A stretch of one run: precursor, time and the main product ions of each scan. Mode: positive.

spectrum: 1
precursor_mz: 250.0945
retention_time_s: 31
peak_mz: [234.9518, 136.0625, 200.9473, 216.9414, 174.9869, 198.9306, 236.9537, 191.9416, 137.0641, 218.9563]
rel_int: [100.0, 96.0, 16.8, 16.6, 9.5, 9.3, 6.4, 5.9, 5.0, 4.6]

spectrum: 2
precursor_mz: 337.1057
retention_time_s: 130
peak_mz: [294.9191, 312.9280, 276.9095, 308.9081, 290.9000, 337.1053, 313.9275, 314.9300, 299.8972, 269.9201, 296.9143, 331.2182, 295.9184, 258.9013]
rel_int: [100.0, 76.5, 36.1, 33.0, 21.8, 21.8, 21.6, 19.2, 15.3, 15.0, 14.8, 14.3, 13.1, 12.6]

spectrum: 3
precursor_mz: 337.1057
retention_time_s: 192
peak_mz: [294.9192, 312.9303, 136.0602, 276.9083, 308.9073, 337.1086, 296.9186, 290.9013, 314.9284, 313.9298, 258.8949, 317.9323, 148.0611, 295.9231]
rel_int: [100.0, 61.8, 24.5, 22.7, 21.3, 20.0, 18.7, 14.1, 13.3, 11.9, 10.2, 9.4, 9.3, 8.6]

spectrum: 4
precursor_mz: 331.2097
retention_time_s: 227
peak_mz: [331.2090, 329.1969, 260.9204, 269.9209, 299.8988, 290.9035, 308.9118, 283.8971, 230.9319]
rel_int: [100.0, 13.8, 11.9, 8.1, 6.8, 6.4, 6.1, 5.7, 4.5]

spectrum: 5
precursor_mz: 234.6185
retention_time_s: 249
peak_mz: [216.9410, 198.9347, 193.9501, 84.9603, 201.0380, 176.9389, 183.0330, 202.9541, 219.0530, 158.9291, 168.9738]
rel_int: [100.0, 70.2, 63.7, 58.4, 40.1, 39.7, 38.9, 34.3, 34.0, 32.1, 29.0]

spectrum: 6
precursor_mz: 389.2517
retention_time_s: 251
peak_mz: [389.2511, 336.9165, 364.9114, 375.2158, 318.9013, 346.9047, 202.1124, 354.9261, 145.0537, 336.8770, 360.3803, 100.0237, 387.2393, 368.8764]
rel_int: [100.0, 10.2, 6.7, 5.0, 4.8, 4.7, 3.9, 3.8, 3.4, 3.1, 3.1, 3.1, 2.9, 2.9]

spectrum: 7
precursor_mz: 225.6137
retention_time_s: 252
peak_mz: [174.9868, 184.9699, 156.9749, 201.0422, 176.9841, 166.9591, 200.9486, 138.9657, 192.9962, 158.9880, 219.0549, 122.9684, 183.0386, 165.0230]
rel_int: [100.0, 84.3, 31.4, 19.1, 12.1, 11.9, 10.0, 9.1, 8.5, 8.4, 8.3, 7.9, 6.9, 6.7]

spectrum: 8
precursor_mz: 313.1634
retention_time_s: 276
peak_mz: [313.1630, 149.0615, 105.0330, 299.9022, 294.9195, 308.9074, 232.9396, 269.9172, 276.9105]
rel_int: [100.0, 36.9, 17.2, 9.0, 7.9, 5.4, 5.2, 4.5, 4.3]

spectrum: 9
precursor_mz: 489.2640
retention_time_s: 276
peak_mz: [203.0500, 428.8562, 446.8630, 486.2731, 368.8864, 487.2755, 100.0223, 429.8523, 464.8803, 430.8497, 447.8648, 350.8802, 410.8402, 386.8968]
rel_int: [100.0, 96.0, 77.2, 67.4, 48.9, 38.1, 35.3, 18.6, 17.1, 16.9, 16.2, 15.5, 14.3, 13.3]

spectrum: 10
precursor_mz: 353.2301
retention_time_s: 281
peak_mz: [353.2321, 131.0839, 183.1190, 268.1730, 129.0703, 98.0604, 124.0773, 138.0932, 155.0846, 126.0912, 308.9148, 185.1349, 294.2444, 133.0629]
rel_int: [100.0, 22.0, 18.0, 17.2, 14.6, 13.5, 11.0, 10.1, 9.1, 8.3, 8.0, 7.6, 6.7, 6.1]

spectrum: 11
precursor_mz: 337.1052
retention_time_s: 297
peak_mz: [226.1561, 294.9200, 312.9320, 166.1352, 227.1603, 154.1361, 142.0876, 116.0698, 308.9061, 290.9016, 276.9093, 157.0993, 153.1261, 296.9183]
rel_int: [100.0, 18.2, 14.4, 14.3, 11.4, 7.8, 7.6, 7.0, 6.6, 6.1, 5.9, 5.6, 5.4, 5.1]

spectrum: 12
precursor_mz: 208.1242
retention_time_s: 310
peak_mz: [174.9860, 84.9600, 184.9700, 156.9747, 138.9643, 192.9938, 102.9715, 151.0063, 192.9620, 176.9830, 158.9892, 122.9719, 166.9594, 120.9543]
rel_int: [100.0, 31.1, 22.2, 22.0, 8.2, 7.7, 7.6, 6.3, 6.1, 5.9, 5.5, 5.4, 5.1, 4.9]

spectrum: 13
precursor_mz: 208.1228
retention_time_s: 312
peak_mz: [174.9857, 84.9598, 184.9709, 156.9732, 138.9646, 158.9918, 102.9705, 122.9688, 170.9667, 128.9852, 172.9734]
rel_int: [100.0, 60.1, 42.2, 31.2, 15.5, 13.2, 10.1, 8.4, 6.3, 5.1, 5.0]

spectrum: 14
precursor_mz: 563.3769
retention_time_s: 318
peak_mz: [563.3766, 184.0743, 104.1070, 542.3286, 503.2191, 543.3241, 86.0985, 185.0776, 155.0733]
rel_int: [100.0, 21.6, 6.0, 4.8, 2.6, 2.4, 2.2, 1.9, 1.8]

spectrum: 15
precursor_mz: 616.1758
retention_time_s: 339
peak_mz: [616.1781, 557.1648, 558.1682, 614.1827, 559.1693, 540.0076, 555.1685]
rel_int: [100.0, 30.6, 8.9, 7.5, 2.5, 1.7, 1.5]

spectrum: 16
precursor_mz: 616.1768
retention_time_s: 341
peak_mz: [616.1773, 557.1641, 558.1670, 614.1819, 559.1693, 555.1686]
rel_int: [100.0, 31.5, 12.4, 7.1, 2.1, 1.9]

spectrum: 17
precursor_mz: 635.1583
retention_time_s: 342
peak_mz: [616.1772, 617.1782, 632.1676, 618.1857, 633.1774, 557.1642, 635.1527, 498.1496, 558.1760, 573.1603, 614.1913, 604.1364, 631.1259, 216.1220]
rel_int: [100.0, 56.2, 21.4, 13.1, 11.8, 11.2, 10.9, 7.4, 7.4, 7.4, 7.3, 6.2, 5.5, 5.3]

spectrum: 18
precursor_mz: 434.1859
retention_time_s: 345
peak_mz: [119.0863, 135.0813, 133.0656, 233.0777, 303.1182, 175.0447, 166.0407, 107.0849, 153.0313, 300.1126, 120.0900, 178.0580, 221.0339, 129.0539]
rel_int: [100.0, 56.0, 28.3, 16.6, 15.5, 15.1, 13.9, 13.2, 11.4, 10.6, 9.9, 7.4, 7.4, 7.2]

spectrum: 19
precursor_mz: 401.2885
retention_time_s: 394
peak_mz: [401.2892, 359.1901, 341.1782, 377.2027, 360.1943, 337.2090, 342.1837, 184.0709, 361.2011, 343.1978, 163.0166, 335.1899, 319.1949, 338.2047]
rel_int: [100.0, 21.3, 12.8, 9.5, 6.8, 4.6, 4.0, 2.3, 2.0, 2.0, 1.8, 1.7, 1.5, 1.5]

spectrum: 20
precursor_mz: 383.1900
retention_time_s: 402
peak_mz: [365.1794, 383.1887, 366.1823, 227.0592, 337.2066, 355.2149, 97.9672, 293.1140, 343.2158, 367.1873, 187.0285, 267.0992, 237.0786, 275.0981]
rel_int: [100.0, 48.3, 25.5, 15.1, 13.2, 12.6, 9.8, 7.3, 7.1, 7.1, 6.7, 6.1, 6.1, 6.1]

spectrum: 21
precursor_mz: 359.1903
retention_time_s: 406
peak_mz: [359.1898, 341.1794, 342.1835, 201.0442, 254.0828, 265.0756, 247.0662, 97.9670, 129.9961, 183.0333, 128.9868, 110.9754, 146.9976, 228.0680]
rel_int: [100.0, 97.0, 19.6, 8.7, 8.6, 8.3, 7.2, 6.2, 5.9, 5.8, 5.8, 5.3, 4.9, 4.6]

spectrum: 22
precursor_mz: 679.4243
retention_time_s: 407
peak_mz: [359.1901, 377.2004, 341.1793, 360.1939, 378.2039, 342.1823, 361.2008]
rel_int: [100.0, 55.8, 35.9, 22.7, 12.5, 8.8, 4.2]

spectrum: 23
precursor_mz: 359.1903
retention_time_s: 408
peak_mz: [359.1895, 341.1802, 342.1816, 265.0750, 97.9677, 247.0640, 128.9880, 343.1950, 201.0432, 165.0092, 146.9957, 254.0820, 110.9755, 241.0793]
rel_int: [100.0, 91.1, 19.0, 10.8, 8.8, 8.2, 7.4, 6.8, 6.7, 6.0, 5.8, 5.6, 4.9, 4.9]

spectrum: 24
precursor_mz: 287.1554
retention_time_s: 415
peak_mz: [180.0818, 181.0874, 275.1528, 257.1414, 276.1557, 168.0825, 195.0981, 182.0937]
rel_int: [100.0, 23.1, 15.3, 4.7, 4.5, 4.2, 4.1, 4.1]

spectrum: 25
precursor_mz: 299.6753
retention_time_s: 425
peak_mz: [184.0737, 104.1080, 248.9413, 228.9794, 172.9517, 136.9297, 230.9305, 266.9521, 198.9703, 180.9584, 212.9187, 190.9643, 154.9427, 210.9674]
rel_int: [100.0, 39.2, 36.3, 33.4, 29.9, 27.8, 27.6, 27.6, 26.1, 22.8, 21.4, 21.2, 20.9, 20.0]

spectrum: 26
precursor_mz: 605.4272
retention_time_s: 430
peak_mz: [605.4251, 184.0743, 473.3027]
rel_int: [100.0, 19.9, 2.8]

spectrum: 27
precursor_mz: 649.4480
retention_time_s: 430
peak_mz: [649.4489, 184.0744, 185.0754]
rel_int: [100.0, 43.2, 4.1]

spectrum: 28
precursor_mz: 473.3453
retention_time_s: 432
peak_mz: [473.3449, 387.2215, 369.2111, 405.2275, 388.2240, 387.0988, 184.0758, 429.8377, 305.1643]
rel_int: [100.0, 19.3, 11.3, 5.8, 3.0, 2.9, 2.7, 2.4, 2.3]

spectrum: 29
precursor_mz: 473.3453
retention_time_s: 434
peak_mz: [473.3466, 387.2246, 405.2322, 369.2136, 388.2234, 184.0739, 163.0143, 370.2234, 446.8630]
rel_int: [100.0, 13.9, 6.8, 6.1, 4.4, 2.1, 1.7, 1.5, 1.4]

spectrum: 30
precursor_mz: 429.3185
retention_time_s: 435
peak_mz: [429.3186, 387.2238, 369.2120, 216.9794, 198.9703, 258.0457, 368.8777, 264.2685, 184.0729, 250.9380, 385.2869, 388.2268, 224.0737, 370.2118]
rel_int: [100.0, 20.9, 15.8, 5.8, 5.4, 4.1, 4.1, 4.0, 3.9, 3.4, 3.0, 2.9, 2.5, 2.4]

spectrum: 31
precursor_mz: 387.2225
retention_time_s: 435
peak_mz: [385.2933, 369.2161, 387.2234, 163.0152, 184.0745, 331.2145, 385.2371, 172.9526, 264.2697, 385.1885, 180.9555]
rel_int: [100.0, 23.6, 17.9, 9.6, 8.2, 7.6, 6.5, 5.9, 5.8, 5.8, 5.4]

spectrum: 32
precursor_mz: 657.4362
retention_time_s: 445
peak_mz: [657.4330, 184.0730, 616.1807, 311.2941]
rel_int: [100.0, 13.0, 8.6, 6.8]

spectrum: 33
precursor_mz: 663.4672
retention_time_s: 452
peak_mz: [663.4670, 184.0740, 311.2954, 283.2626]
rel_int: [100.0, 10.9, 3.3, 2.7]

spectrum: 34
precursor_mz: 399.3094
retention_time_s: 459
peak_mz: [399.3082, 337.2053, 339.2208, 331.2179, 357.2307, 338.2091, 184.0744, 163.0164, 124.9977, 313.2057, 319.1911, 340.2189, 86.0948, 332.2334]
rel_int: [100.0, 18.9, 8.7, 5.4, 5.1, 5.0, 4.6, 4.6, 4.0, 4.0, 3.5, 2.9, 2.9, 2.1]

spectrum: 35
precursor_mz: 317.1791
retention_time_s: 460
peak_mz: [317.1790, 149.0603, 297.1378, 105.0351, 97.9674, 146.9975, 110.9757, 165.0089, 245.1098]
rel_int: [100.0, 23.0, 11.5, 10.0, 9.2, 7.4, 6.5, 6.5, 6.2]

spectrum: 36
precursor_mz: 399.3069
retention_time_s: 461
peak_mz: [399.3088, 337.2054, 339.2213, 331.2131, 86.0974, 124.9995, 163.0151, 319.1974, 357.2372, 355.2191, 338.2091, 343.1997, 313.2058, 154.9427]
rel_int: [100.0, 27.0, 17.2, 14.6, 7.6, 7.4, 7.1, 6.5, 5.9, 4.9, 4.7, 4.4, 4.4, 3.6]

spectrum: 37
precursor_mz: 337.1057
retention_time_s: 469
peak_mz: [311.1906, 329.2006, 293.1813, 312.1948, 330.2043, 337.1045, 294.1806]
rel_int: [100.0, 74.3, 16.7, 15.1, 12.5, 8.2, 4.2]

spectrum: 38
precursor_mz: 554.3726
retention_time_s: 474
peak_mz: [554.3724, 478.3280, 371.2244, 426.3210, 337.2009, 264.2696, 389.2311, 551.3568, 417.3170, 530.3627, 125.0010, 426.8216, 425.3103, 331.2166]
rel_int: [100.0, 15.7, 11.4, 8.0, 6.4, 4.7, 4.4, 4.1, 3.9, 3.6, 3.6, 3.5, 3.2, 3.0]

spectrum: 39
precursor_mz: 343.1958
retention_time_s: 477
peak_mz: [343.1946, 211.0622, 183.0339, 141.0235, 341.2723, 202.0522, 219.0545]
rel_int: [100.0, 7.2, 5.8, 4.8, 4.4, 4.1, 4.1]

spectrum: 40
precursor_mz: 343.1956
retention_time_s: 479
peak_mz: [343.1951, 223.0668, 123.0112, 189.0445, 201.0472]
rel_int: [100.0, 7.0, 5.5, 5.4, 5.1]

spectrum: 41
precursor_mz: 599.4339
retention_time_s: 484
peak_mz: [337.2058, 338.2097, 319.1955, 355.2164]
rel_int: [100.0, 19.2, 18.6, 15.0]

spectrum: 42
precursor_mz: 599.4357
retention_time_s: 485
peak_mz: [337.2059, 338.2090, 319.1949, 355.2155]
rel_int: [100.0, 20.2, 14.3, 14.1]

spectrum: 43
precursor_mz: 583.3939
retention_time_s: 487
peak_mz: [583.3945, 255.2326, 558.0142, 184.0696, 337.2050, 537.1224, 175.1300, 581.3897]
rel_int: [100.0, 1.7, 1.7, 1.2, 1.0, 1.0, 1.0, 0.9]

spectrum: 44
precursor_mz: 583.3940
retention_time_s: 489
peak_mz: [583.3946, 558.0205, 255.2321, 184.0731, 478.3289, 447.3115]
rel_int: [100.0, 2.4, 2.1, 1.7, 1.0, 1.0]

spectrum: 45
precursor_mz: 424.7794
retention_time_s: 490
peak_mz: [371.2273, 343.1956, 163.0158, 361.2054, 184.0748, 389.2344, 125.0005, 86.0970, 344.1969, 372.2301, 337.2057, 331.2173, 180.9590, 216.9796]
rel_int: [100.0, 88.1, 48.1, 42.8, 37.9, 36.0, 33.5, 27.6, 22.8, 22.8, 20.1, 19.6, 17.2, 17.0]

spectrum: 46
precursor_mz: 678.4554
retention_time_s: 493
peak_mz: [678.4551, 311.2988, 184.0719, 495.4058, 398.3660]
rel_int: [100.0, 8.0, 7.4, 5.2, 4.1]

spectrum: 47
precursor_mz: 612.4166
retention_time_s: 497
peak_mz: [612.4135, 184.0745]
rel_int: [100.0, 2.3]

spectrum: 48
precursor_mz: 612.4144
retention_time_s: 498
peak_mz: [612.4138, 612.7286]
rel_int: [100.0, 1.4]

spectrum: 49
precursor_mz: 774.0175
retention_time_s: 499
peak_mz: [184.0739, 774.0156, 185.0769, 186.0795]
rel_int: [100.0, 24.0, 11.8, 5.7]

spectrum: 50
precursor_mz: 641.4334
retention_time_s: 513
peak_mz: [641.4340, 283.2632, 639.3911, 311.2919, 638.6115, 175.1338, 621.0598, 331.2113, 390.8511, 354.3365, 620.7399]
rel_int: [100.0, 4.8, 4.7, 2.7, 1.2, 0.8, 0.8, 0.8, 0.8, 0.8, 0.7]

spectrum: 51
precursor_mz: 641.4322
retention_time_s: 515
peak_mz: [641.4329, 283.2640, 639.3944, 311.2939, 184.0716, 639.6160, 638.6090, 620.7372, 389.2548, 322.8645, 447.2863]
rel_int: [100.0, 3.1, 2.1, 1.7, 1.2, 1.1, 1.0, 0.9, 0.8, 0.7, 0.6]

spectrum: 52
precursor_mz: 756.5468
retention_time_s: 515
peak_mz: [184.0733, 146.9822, 756.5486, 697.4745, 573.4828]
rel_int: [100.0, 11.7, 8.9, 6.0, 4.8]

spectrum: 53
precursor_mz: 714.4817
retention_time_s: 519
peak_mz: [714.4810, 184.0726, 575.4963, 146.9815, 655.4733, 712.6392, 184.0346, 576.5077]
rel_int: [100.0, 40.5, 4.1, 2.3, 2.3, 2.3, 2.2, 2.1]

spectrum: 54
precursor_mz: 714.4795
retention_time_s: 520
peak_mz: [714.4805, 184.0732, 575.5068, 509.4908, 311.2897, 185.0757, 655.4631]
rel_int: [100.0, 47.8, 5.1, 3.0, 2.7, 2.5, 2.4]

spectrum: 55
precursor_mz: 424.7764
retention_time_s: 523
peak_mz: [343.1942, 361.2038, 163.0150, 344.1948, 184.0762, 371.2227, 240.9205, 124.9987, 86.0965, 362.2086, 389.2389, 359.2484, 341.2315, 222.9055]
rel_int: [100.0, 55.3, 24.6, 20.9, 15.8, 14.9, 12.7, 12.6, 12.2, 10.2, 9.6, 9.0, 7.2, 7.2]

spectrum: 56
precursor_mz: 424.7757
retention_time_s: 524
peak_mz: [343.1916, 361.2039, 240.9157, 163.0142, 344.1986, 362.2090, 371.2277, 184.0751, 86.0958, 341.2367, 360.8450, 124.9978, 181.0249, 222.9064]
rel_int: [100.0, 54.4, 19.8, 19.8, 16.8, 16.1, 13.4, 12.8, 9.7, 8.4, 8.2, 6.8, 6.6, 6.2]

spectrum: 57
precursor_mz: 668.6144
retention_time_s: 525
peak_mz: [283.2629, 311.2926, 668.6152, 312.2973, 284.2656]
rel_int: [100.0, 94.3, 51.2, 24.6, 15.7]

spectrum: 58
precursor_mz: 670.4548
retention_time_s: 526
peak_mz: [670.4523, 311.2936, 283.2617, 668.6151, 312.2965, 284.2658]
rel_int: [100.0, 77.6, 75.2, 37.3, 14.8, 12.2]

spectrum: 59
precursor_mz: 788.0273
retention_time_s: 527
peak_mz: [184.0728, 788.0286, 185.0754, 605.5471, 603.5302]
rel_int: [100.0, 11.5, 5.9, 4.6, 4.5]

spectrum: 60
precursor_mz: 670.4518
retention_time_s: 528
peak_mz: [670.4524, 283.2621, 311.2937, 668.6136, 312.2961, 284.2672]
rel_int: [100.0, 73.8, 73.2, 32.3, 14.1, 14.1]

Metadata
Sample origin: Mus musculus
Mass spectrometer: impact
Preparation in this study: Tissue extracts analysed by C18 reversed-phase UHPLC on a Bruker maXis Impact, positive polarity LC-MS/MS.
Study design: Untargeted metabolomics of mouse reproductive tract tissue after vaginal colonization with GBS, Candida or Trichomonas. Tissues sampled are vagina, cervix and uterus at different days post colonization.
Material: vagina
Treatment: Trichomonas colonization
Method: C18 RP-UHPLC positive maXis Impact
Keywords: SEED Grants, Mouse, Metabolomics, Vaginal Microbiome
